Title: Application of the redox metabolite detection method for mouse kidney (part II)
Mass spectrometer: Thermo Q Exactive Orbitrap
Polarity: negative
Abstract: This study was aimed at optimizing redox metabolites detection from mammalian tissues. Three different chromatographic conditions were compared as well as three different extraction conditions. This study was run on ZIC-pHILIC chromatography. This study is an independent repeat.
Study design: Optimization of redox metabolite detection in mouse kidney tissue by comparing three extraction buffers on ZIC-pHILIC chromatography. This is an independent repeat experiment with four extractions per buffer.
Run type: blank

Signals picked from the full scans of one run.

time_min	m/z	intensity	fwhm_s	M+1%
11.66	187.061	2.7e4	26	-
11.66	199.098	2.6e4	26	-
11.70	88.988	4.4e4	44	-
11.70	288.950	4.2e4	25	-
11.70	241.145	4.0e4	7	-
11.70	321.895	3.3e4	4	-
11.70	309.174	3.1e4	7	-
11.70	200.174	3.0e4	22	-
11.70	300.894	2.9e4	7	-
11.70	206.937	2.7e4	17	-
11.70	137.024	2.6e4	22	-
11.70	440.860	2.4e4	9	-
11.74	150.938	5.6e4	144	-
11.74	146.025	3.7e4	133	-
11.74	335.902	3.5e4	9	-
11.74	196.936	3.1e4	13	-
11.74	172.143	3.0e4	17	-
11.74	160.970	2.7e4	11	-
11.74	394.863	2.6e4	13	-
11.74	184.938	2.6e4	9	-
11.74	428.825	2.5e4	20	-
11.74	412.849	2.4e4	11	-
11.74	251.165	2.4e4	20	-
11.77	145.014	4.6e4	15	-
11.77	187.098	4.2e4	11	-
11.77	185.118	3.3e4	26	-
11.77	223.077	3.2e4	11	-
11.77	364.846	3.0e4	22	-
11.77	464.991	3.0e4	9	-
11.77	258.893	3.0e4	20	-
11.77	220.887	2.5e4	11	-
11.77	322.862	2.5e4	22	-
11.81	98.025	4.5e4	48	-
11.81	190.919	3.0e4	15	-
11.81	410.837	2.9e4	7	-
11.81	298.886	2.6e4	7	-
11.81	207.139	2.5e4	13	-
11.84	149.097	4.4e4	74	-
11.84	183.103	3.4e4	59	-
11.84	228.205	3.3e4	11	-
11.84	122.025	3.1e4	11	-
11.84	332.874	2.9e4	15	-
11.84	111.009	2.7e4	9	-
11.88	175.025	4.5e4	33	-
11.88	155.071	4.5e4	31	-
11.88	258.882	4.0e4	19	-
11.88	152.918	3.6e4	15	-
11.88	199.007	3.0e4	11	-
11.88	153.092	2.9e4	11	-
11.88	391.909	2.8e4	15	-
11.88	260.873	2.6e4	9	-
11.92	298.874	4.7e4	4	-
11.92	92.022	4.6e4	17	-
11.92	114.020	3.5e4	9	-
11.92	154.087	3.1e4	15	-
11.92	348.883	2.5e4	20	-
11.92	178.096	2.4e4	9	-
11.95	236.912	5.5e4	8	-
11.95	213.186	4.2e4	26	-
11.95	414.846	3.7e4	13	-
11.95	358.842	2.8e4	13	-
11.99	189.041	4.0e4	28	-
11.99	240.888	3.8e4	28	-
11.99	169.124	3.4e4	17	-
11.99	236.105	3.4e4	6	-
11.99	330.871	3.0e4	31	-
11.99	256.902	2.9e4	7	-
11.99	223.918	2.5e4	7	-
11.99	276.892	2.4e4	11	-
12.03	238.870	4.4e4	8	-
12.03	127.040	4.0e4	37	-
12.03	368.872	3.7e4	9	-
12.03	255.901	3.2e4	15	-
12.03	227.071	3.1e4	15	-
12.03	137.025	3.1e4	9	-
12.03	291.895	2.9e4	13	-
12.03	187.098	2.8e4	20	-
12.03	182.956	2.7e4	11	-
12.03	280.873	2.7e4	9	-
12.06	223.134	4.5e4	9	-
12.06	235.905	4.2e4	9	-
12.06	234.872	3.9e4	12	-
12.06	116.035	3.3e4	46	-
12.06	196.936	3.3e4	9	-
12.06	72.970	3.2e4	26	-
12.06	335.901	3.0e4	7	-
12.06	125.061	2.7e4	13	-
12.06	311.892	2.6e4	9	-
12.06	277.931	2.5e4	13	-
12.10	279.233	3.5e4	4	-
12.10	304.861	3.0e4	31	-
12.10	328.889	2.4e4	11	-
12.14	299.913	3.8e4	16	-
12.14	275.936	3.4e4	10	-
12.14	103.040	3.1e4	39	-
12.14	394.863	3.0e4	7	-
12.14	294.912	2.8e4	7	-
12.14	262.919	2.4e4	7	-
12.17	311.902	3.8e4	15	-
12.17	260.880	3.4e4	5	-
